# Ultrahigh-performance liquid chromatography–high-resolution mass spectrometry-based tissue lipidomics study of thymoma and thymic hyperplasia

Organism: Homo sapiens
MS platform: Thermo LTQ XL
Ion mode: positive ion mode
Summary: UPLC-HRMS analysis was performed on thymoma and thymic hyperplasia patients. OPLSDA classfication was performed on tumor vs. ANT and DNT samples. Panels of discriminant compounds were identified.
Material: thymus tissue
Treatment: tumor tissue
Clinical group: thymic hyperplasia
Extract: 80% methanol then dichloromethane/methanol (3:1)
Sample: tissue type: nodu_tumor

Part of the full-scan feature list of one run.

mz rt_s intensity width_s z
198.165 10 5.9e3 7 -
166.086 10 5.8e3 12 -
102.131 15 4.8e3 20 -
102.129 16 6.4e3 7 -
384.328 23 8.2e3 11 -
339.335 23 5.7e3 5 -
442.399 23 5.3e3 10 -
358.368 24 4.6e4 16 -
443.395 24 3.1e4 11 -
384.337 24 2.5e4 9 1
356.316 24 9.2e3 18 -
305.303 24 8.6e3 13 -
485.466 24 8.2e3 14 -
429.392 24 7.5e3 6 -
455.419 24 5.7e3 12 -
388.393 24 5.6e3 15 -
384.356 25 2.6e4 7 1
330.337 25 2.5e4 13 -
384.339 25 2.0e4 8 1
431.410 25 1.2e4 16 -
423.305 25 1.2e4 26 -
428.336 25 6.4e3 16 1
386.353 26 4.5e4 13 -
339.345 26 2.2e4 13 -
384.360 26 1.7e4 10 1
675.675 26 1.3e4 8 -
767.686 26 1.2e4 10 -
415.389 26 1.2e4 11 -
443.419 26 7.6e3 14 -
471.450 26 5.0e3 14 -
385.338 26 4.5e3 6 -
789.667 27 1.3e4 5 -
359.371 27 7.6e3 10 -
368.425 27 7.5e3 20 1
672.407 28 2.9e4 5 2
650.393 28 2.1e4 7 1
584.354 28 1.9e4 5 2
694.419 28 1.7e4 7 2
562.341 28 1.7e4 5 2
716.433 28 1.5e4 6 -
738.447 28 1.3e4 7 -
540.329 28 1.3e4 5 -
241.204 29 5.8e4 5 2
628.381 29 3.0e4 7 2
606.367 29 2.1e4 6 2
760.458 29 1.1e4 4 -
520.331 30 5.2e4 7 1
218.139 30 3.2e4 5 -
564.357 30 2.3e4 6 -
106.086 30 2.1e4 6 -
608.383 30 1.6e4 5 -
202.180 30 1.1e4 6 -
146.117 30 7.8e3 6 -
648.377 30 6.5e3 4 -
126.022 31 5.9e4 6 -
481.260 31 4.6e4 5 -
525.285 31 1.6e4 5 -
284.207 31 1.3e4 5 -
138.906 31 1.2e4 5 -
564.366 31 1.2e4 6 -
569.312 31 9.2e3 4 -
327.200 31 8.4e3 5 -
154.072 31 7.9e3 4 -
606.377 31 7.1e3 7 -
182.081 31 4.8e4 5 -
292.181 31 4.7e4 4 -
147.076 31 4.5e4 7 -
137.071 31 4.5e4 4 -
121.974 31 4.4e4 5 -
283.175 31 4.2e4 6 -
226.952 31 3.7e4 4 -
135.003 31 3.0e4 5 -
289.162 31 3.0e4 5 -
136.048 31 2.7e4 4 -
306.264 31 2.2e4 5 -
541.259 31 2.0e4 5 -
148.935 31 1.8e4 5 -
106.049 31 1.7e4 9 -
547.104 31 1.6e4 9 -
338.334 31 1.5e4 7 -
347.203 31 1.5e4 5 -
205.097 31 1.3e4 6 -
123.971 31 1.1e4 5 -
169.986 31 1.0e4 4 -
299.149 31 7.9e3 5 -
104.109 32 5.5e4 6 1
250.178 32 4.7e4 3 -
172.133 32 4.7e4 5 -
497.234 32 3.9e4 5 1
140.068 32 3.9e4 4 -
258.111 32 3.7e4 8 -
233.079 32 3.4e4 5 -
273.168 32 3.1e4 4 -
174.938 32 2.6e4 6 -
150.058 32 2.0e4 7 -
406.336 32 1.6e4 5 -
104.114 32 1.6e4 5 -
297.194 32 1.4e4 4 -
357.232 32 1.3e4 6 -
215.126 32 1.2e4 5 -
200.165 32 1.1e4 5 -
104.097 32 1.1e4 5 -
303.178 32 1.1e4 5 -
143.048 32 9.6e3 8 -
168.123 32 9.1e3 7 -
276.210 32 6.7e3 4 -
505.409 33 4.5e4 5 1
811.305 33 4.3e4 4 -
266.152 33 3.3e4 4 -
214.180 33 3.1e4 5 -
811.321 33 2.8e4 5 -
120.065 33 2.1e4 13 -
232.897 33 1.2e4 4 -
672.418 33 8.3e3 8 -
650.461 34 3.3e4 4 1
823.363 34 2.3e4 4 -
530.232 34 1.8e4 8 -
347.124 34 1.8e4 4 -
244.191 34 1.7e4 5 -
186.149 34 1.5e4 9 -
854.609 34 8.8e3 5 -
331.209 34 7.7e3 5 -
789.479 35 5.6e4 7 1
377.261 35 3.6e4 9 -
682.426 35 2.2e4 6 -
823.379 35 1.4e4 4 -
828.416 36 5.1e4 5 1
715.533 36 4.0e4 4 1
100.075 36 3.7e4 9 -
432.215 36 3.6e4 5 -
1143.788 36 3.4e4 5 1
160.181 36 3.1e4 11 -
812.443 36 2.9e4 5 -
428.334 36 2.9e4 6 -
438.203 36 2.7e4 9 -
870.371 36 2.6e4 6 -
425.144 36 2.2e4 7 -
334.295 36 2.2e4 12 -
828.434 36 1.9e4 6 -
200.035 36 1.9e4 10 -
671.505 36 1.7e4 4 -
260.259 36 1.7e4 4 -
391.288 36 1.6e4 7 -
241.553 36 1.3e4 8 -
618.371 36 1.3e4 8 -
666.360 36 1.2e4 5 -
198.243 36 1.2e4 12 -
435.331 36 1.1e4 8 -
429.253 36 1.1e4 4 -
283.839 36 8.8e3 9 -
754.485 37 4.6e4 6 1
1024.775 37 4.5e4 6 1
693.551 37 4.1e4 6 1
216.159 37 3.9e4 10 -
732.501 37 2.9e4 6 1
796.566 37 2.7e4 5 1
660.444 37 2.7e4 4 -
434.252 37 2.5e4 5 -
429.425 37 2.4e4 6 -
852.415 37 2.3e4 4 -
818.408 37 2.1e4 4 1
252.157 37 2.0e4 8 -
621.274 37 1.9e4 9 -
966.203 37 1.8e4 8 -
315.498 37 1.4e4 5 -
502.279 37 1.2e4 10 -
135.079 37 1.1e4 5 -
198.161 38 5.5e4 6 -
605.498 38 4.5e4 6 1
376.252 38 4.2e4 6 -
200.032 38 4.2e4 7 -
453.181 38 3.5e4 9 -
456.167 38 3.4e4 10 -
108.061 38 2.5e4 9 -
800.117 38 2.2e4 8 -
393.325 38 2.1e4 6 -
641.535 38 2.1e4 7 -
393.258 38 2.1e4 6 -
394.277 38 2.0e4 7 -
462.275 38 2.0e4 10 -
488.299 38 1.9e4 10 -
338.331 38 1.4e4 13 -
474.283 38 1.3e4 14 -
198.081 38 1.3e4 11 -
116.052 38 9.7e3 13 -
283.645 38 9.5e3 7 -
283.548 38 8.8e3 11 -
148.060 39 3.3e4 11 -
393.312 39 2.8e4 7 -
393.263 39 2.4e4 10 -
175.119 39 2.1e4 21 -
318.318 39 2.0e4 6 -
732.515 39 1.6e4 6 -
555.524 39 1.4e4 5 -
446.252 39 1.4e4 12 -
488.263 39 9.4e3 9 -
274.292 39 5.9e4 7 -
274.255 39 5.5e4 8 -
483.247 39 5.1e4 9 1
244.264 39 4.4e4 6 -
432.211 39 3.1e4 10 -
147.113 39 2.9e4 16 -
266.285 39 2.4e4 7 -
275.289 39 2.2e4 6 -
432.271 39 1.9e4 6 -
852.045 39 1.8e4 4 -
785.515 39 1.6e4 10 2
389.229 39 1.4e4 4 -
808.029 39 1.4e4 4 -
274.250 40 4.9e4 7 -
275.270 40 4.5e4 6 -
675.437 40 3.5e4 6 2
719.464 40 3.5e4 7 2
456.352 40 3.3e4 6 -
785.502 40 3.2e4 8 2
653.425 40 2.5e4 9 2
807.515 40 2.4e4 7 2
415.198 40 2.3e4 10 -
273.494 40 2.0e4 15 -
829.528 40 1.7e4 9 2
544.403 40 1.6e4 7 -
256.228 40 1.5e4 4 -
409.279 40 1.3e4 5 -
573.708 40 1.2e4 4 -
600.424 40 1.1e4 5 -
463.363 40 1.1e4 9 -
432.257 41 5.7e4 8 -
412.326 41 4.5e4 6 -
200.029 41 3.8e4 6 -
186.222 41 3.6e4 5 -
763.488 41 3.5e4 6 2
397.268 41 3.1e4 7 -
697.451 41 3.0e4 8 2
500.377 41 2.7e4 6 -
741.477 41 2.7e4 11 2
450.202 41 2.4e4 7 -
373.255 41 2.2e4 5 -
609.901 41 2.1e4 4 -
631.413 41 1.8e4 5 2
294.243 41 1.3e4 9 -
763.503 41 1.2e4 8 -
305.303 41 1.1e4 14 -
526.289 41 9.9e3 10 -
353.985 41 9.6e3 6 -
301.178 42 5.4e4 6 -
609.399 42 1.6e4 4 -
227.164 42 1.3e4 14 -
200.025 42 1.2e4 8 -
285.204 43 5.0e4 6 -
397.200 43 2.7e4 5 -
294.206 43 2.5e4 4 -
241.178 43 1.7e4 6 -
328.357 43 1.6e4 7 -
820.531 43 1.4e4 7 -
376.262 43 1.3e4 7 -
257.151 43 7.1e3 4 -
678.212 44 4.1e4 10 1
198.165 44 3.0e4 10 -
660.489 44 1.1e4 5 -
414.227 44 9.6e3 5 -
314.342 45 4.1e4 5 -
620.434 45 2.9e4 5 1
619.162 45 2.5e4 9 -
334.214 45 1.7e4 6 -
572.434 45 1.6e4 5 -
286.274 45 1.5e4 5 -
628.455 45 1.2e4 4 -
646.148 45 1.0e4 11 -
245.175 45 1.0e4 5 -
706.208 45 9.0e3 9 -
553.311 45 7.3e3 4 -
286.238 45 7.2e3 5 -
317.115 46 5.8e4 5 -
318.241 46 3.7e4 7 1
258.279 46 3.6e4 5 -
664.159 46 3.0e4 9 1
449.286 46 2.9e4 5 -
528.409 46 2.7e4 6 -
465.259 46 2.7e4 5 -
341.316 46 1.9e4 7 -
664.460 46 1.8e4 7 -
366.285 46 1.7e4 6 -
338.290 46 1.6e4 6 -
509.286 46 1.5e4 5 -
493.312 46 1.3e4 4 -
232.206 46 1.3e4 5 -
267.173 46 1.3e4 6 -
874.573 46 1.1e4 5 -
616.461 46 1.0e4 5 -
392.315 46 1.0e4 4 -
356.315 46 1.0e4 31 -
564.294 46 9.9e3 8 -
854.580 46 9.5e3 6 1
265.144 46 9.3e3 6 -
366.300 46 8.4e3 6 -
898.611 46 6.3e3 4 -
389.111 47 5.7e4 6 -
484.383 47 4.9e4 6 1
205.086 47 4.3e4 6 -
722.503 47 3.9e4 6 1
405.260 47 3.1e4 6 1
354.336 47 3.0e4 6 1
406.138 47 2.7e4 5 -
332.331 47 2.3e4 14 -
421.234 47 2.1e4 6 1
336.230 47 1.6e4 8 -
810.555 47 1.5e4 6 -
664.169 47 1.4e4 7 -
506.253 47 1.3e4 6 -
294.264 47 1.3e4 7 -
377.209 47 1.2e4 4 -
398.362 47 1.2e4 5 -
472.362 47 1.2e4 6 -
390.110 47 1.1e4 6 -
509.343 47 1.0e4 5 -
790.551 47 6.6e3 4 -
400.670 47 4.9e3 4 -
678.477 48 4.5e4 6 1
321.149 48 3.7e4 6 -
320.256 48 3.1e4 9 -
368.425 48 3.1e4 7 1
766.528 48 2.3e4 6 1
361.234 48 1.9e4 6 -
272.296 48 1.9e4 9 -
404.354 48 1.9e4 6 -
259.191 48 1.6e4 6 -
324.217 48 1.5e4 6 -
373.234 48 1.4e4 5 -
357.260 48 1.4e4 6 -
544.338 48 1.3e4 6 -
736.494 48 1.2e4 9 -
824.547 48 9.1e3 5 -
312.254 48 8.7e3 5 -
487.328 48 8.3e3 6 -
604.416 48 7.3e3 6 -
648.441 48 6.7e3 6 -
526.393 48 6.1e3 10 -
448.380 48 5.5e3 4 -
590.424 48 5.3e4 6 1
634.451 48 5.0e4 6 -
562.318 48 5.0e4 5 1
335.279 48 4.7e4 6 -
232.173 48 4.0e4 5 -
313.235 48 4.0e4 6 -
329.209 48 2.7e4 5 -
428.336 48 2.4e4 6 -
384.311 48 2.2e4 6 -
384.335 48 1.6e4 19 -
370.331 48 1.5e4 6 -
574.318 48 1.4e4 6 -
780.520 48 1.2e4 6 -
424.341 48 1.1e4 6 -
151.035 48 9.9e3 13 -
368.315 48 8.3e3 10 -
486.342 48 7.2e3 4 -
119.089 48 4.5e3 6 -
546.399 49 5.6e4 6 1
343.332 49 3.6e4 6 -
228.269 49 3.3e4 5 -
502.292 49 3.0e4 5 1
198.159 49 2.2e4 20 -
631.609 49 2.0e4 6 1
269.209 49 1.8e4 6 -
530.286 49 1.2e4 5 -
799.328 49 1.1e4 5 -
692.468 49 1.1e4 7 -
548.332 49 1.0e4 5 -
400.167 49 8.9e3 6 -
398.232 49 8.9e3 7 -
384.330 49 8.8e3 21 -
442.315 49 8.8e3 5 -
350.305 49 8.4e3 8 -
614.445 49 8.1e3 5 -
371.363 49 6.4e3 8 -
372.346 49 6.2e3 9 -
498.398 49 5.3e3 4 -
502.372 50 4.6e4 6 1
287.222 50 3.2e4 6 -
458.346 50 3.1e4 5 -
444.404 50 2.6e4 6 1
284.331 50 2.4e4 7 -
478.291 50 2.2e4 6 -
324.289 50 1.9e4 6 -
732.544 50 9.1e3 5 -
454.373 50 6.6e3 6 -
286.311 51 3.6e4 6 -
304.249 51 2.7e4 5 -
353.120 51 1.8e4 6 -
414.321 51 1.8e4 7 -
366.321 51 1.5e4 9 -
443.394 51 1.4e4 10 -
644.492 51 1.3e4 6 -
531.273 51 1.3e4 8 -
410.346 51 1.0e4 6 -
688.517 51 1.0e4 7 -
508.186 51 9.9e3 5 -
507.271 51 9.6e3 6 -
506.285 51 9.5e3 6 -
296.331 51 7.2e3 7 -
485.466 51 5.1e3 9 -
